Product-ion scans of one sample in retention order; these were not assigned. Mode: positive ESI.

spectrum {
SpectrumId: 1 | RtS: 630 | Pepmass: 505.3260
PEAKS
505.333 | 100
503.404 | 42
503.345 | 26
503.281 | 18
371.164 | 16
291.157 | 15
228.233 | 13
503.300 | 12
403.314 | 12
256.262 | 11
445.257 | 11
445.370 | 11
463.269 | 11
284.294 | 10
191.032 | 10
216.933 | 10
329.250 | 10
373.166 | 9
221.149 | 9
261.187 | 9
125.111 | 9
279.197 | 9
}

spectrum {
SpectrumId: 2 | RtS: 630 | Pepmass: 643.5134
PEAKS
641.513 | 100
643.520 | 88
640.613 | 49
439.142 | 49
587.426 | 47
640.508 | 43
403.278 | 42
211.060 | 41
361.292 | 39
166.092 | 38
599.538 | 38
371.166 | 36
400.263 | 35
535.319 | 35
641.299 | 35
288.918 | 34
373.349 | 33
438.785 | 33
641.434 | 32
229.104 | 32
266.773 | 32
343.227 | 32
}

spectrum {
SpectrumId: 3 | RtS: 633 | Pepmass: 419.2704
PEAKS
419.275 | 100
293.152 | 31
417.248 | 25
417.330 | 17
417.377 | 17
277.142 | 15
417.286 | 15
343.183 | 13
333.161 | 13
265.981 | 13
308.958 | 12
237.093 | 12
416.292 | 12
220.883 | 11
401.267 | 11
207.139 | 11
333.209 | 11
333.249 | 11
316.667 | 11
193.085 | 11
344.309 | 11
112.047 | 10
}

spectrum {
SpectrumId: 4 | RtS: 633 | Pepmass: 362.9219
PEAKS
361.269 | 100
361.237 | 52
158.964 | 32
226.952 | 30
361.162 | 17
265.144 | 12
356.048 | 10
159.120 | 10
167.073 | 10
103.021 | 9
249.195 | 9
137.057 | 9
107.966 | 8
179.037 | 8
305.166 | 8
217.121 | 8
86.906 | 8
165.093 | 8
181.078 | 8
183.154 | 8
319.148 | 7
239.847 | 7
}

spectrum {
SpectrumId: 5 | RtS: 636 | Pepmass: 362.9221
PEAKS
158.964 | 100
361.224 | 95
361.266 | 73
226.949 | 48
123.039 | 29
361.165 | 28
193.085 | 25
135.131 | 22
361.179 | 21
297.099 | 19
301.229 | 18
233.119 | 18
361.395 | 18
361.174 | 17
361.329 | 17
227.953 | 17
289.253 | 16
262.780 | 16
268.303 | 16
305.207 | 16
317.212 | 16
295.231 | 16
}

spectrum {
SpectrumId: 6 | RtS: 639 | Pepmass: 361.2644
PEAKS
305.198 | 100
158.967 | 95
121.103 | 92
219.102 | 83
226.970 | 75
236.067 | 75
252.092 | 75
303.146 | 75
359.357 | 75
178.988 | 74
104.974 | 72
155.084 | 72
189.131 | 72
304.204 | 69
99.089 | 68
299.193 | 68
154.062 | 66
260.086 | 66
119.081 | 65
303.181 | 65
359.252 | 65
187.111 | 62
}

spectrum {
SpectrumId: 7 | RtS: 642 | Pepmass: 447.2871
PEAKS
447.293 | 100
445.342 | 27
445.281 | 23
445.353 | 20
158.967 | 20
123.042 | 13
389.264 | 11
329.159 | 10
345.199 | 9
387.221 | 9
142.023 | 9
188.984 | 9
181.082 | 8
155.106 | 8
134.980 | 8
236.126 | 8
391.321 | 8
316.185 | 7
319.225 | 7
445.515 | 7
167.058 | 7
189.051 | 7
}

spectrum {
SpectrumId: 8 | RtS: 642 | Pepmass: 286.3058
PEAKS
284.332 | 100
152.111 | 62
237.142 | 48
112.080 | 45
158.087 | 43
173.134 | 43
107.088 | 38
226.146 | 37
227.126 | 35
174.128 | 33
268.297 | 33
227.198 | 30
185.112 | 13
199.065 | 10
235.053 | 9
}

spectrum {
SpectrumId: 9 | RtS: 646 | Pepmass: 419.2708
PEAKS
419.272 | 100
417.293 | 39
293.138 | 39
417.262 | 39
205.117 | 29
233.116 | 29
361.212 | 22
401.296 | 20
117.076 | 20
291.233 | 19
331.286 | 19
413.271 | 19
305.204 | 19
93.069 | 18
291.169 | 18
359.257 | 18
417.190 | 18
113.054 | 17
179.101 | 17
203.104 | 17
249.186 | 17
255.151 | 17
}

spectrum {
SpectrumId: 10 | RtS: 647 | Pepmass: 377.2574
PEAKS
375.240 | 100
123.047 | 40
275.170 | 33
125.097 | 30
179.141 | 30
134.085 | 28
179.160 | 27
196.111 | 27
219.135 | 27
153.087 | 27
263.141 | 27
174.015 | 26
278.177 | 26
107.968 | 26
223.133 | 26
237.102 | 26
313.209 | 26
332.229 | 26
151.141 | 25
249.149 | 25
158.959 | 25
223.184 | 25
}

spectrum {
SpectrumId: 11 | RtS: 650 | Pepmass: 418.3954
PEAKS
289.209 | 100
401.299 | 78
377.213 | 71
123.113 | 68
139.147 | 66
247.174 | 64
291.199 | 64
299.133 | 64
361.211 | 64
181.051 | 63
315.199 | 63
399.279 | 63
359.259 | 62
361.269 | 62
165.165 | 60
223.092 | 60
237.102 | 60
102.093 | 59
261.184 | 59
276.152 | 59
342.115 | 59
127.035 | 58
}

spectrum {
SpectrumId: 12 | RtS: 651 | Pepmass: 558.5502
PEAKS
558.558 | 100
556.454 | 11
555.466 | 10
460.378 | 10
501.386 | 10
389.228 | 8
556.909 | 8
428.057 | 8
293.135 | 7
502.391 | 7
555.854 | 7
95.083 | 7
447.390 | 7
480.350 | 7
127.136 | 7
240.053 | 7
281.142 | 7
330.185 | 7
249.152 | 7
355.050 | 7
137.055 | 6
403.341 | 6
}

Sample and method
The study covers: Acropora, Porites
Acquired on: maXis
Sample: extract: 70% methanol; setting: Malden island; method: maXis qTOF positive mode; transect sample: B; material: coral or algae tissue disc
Study: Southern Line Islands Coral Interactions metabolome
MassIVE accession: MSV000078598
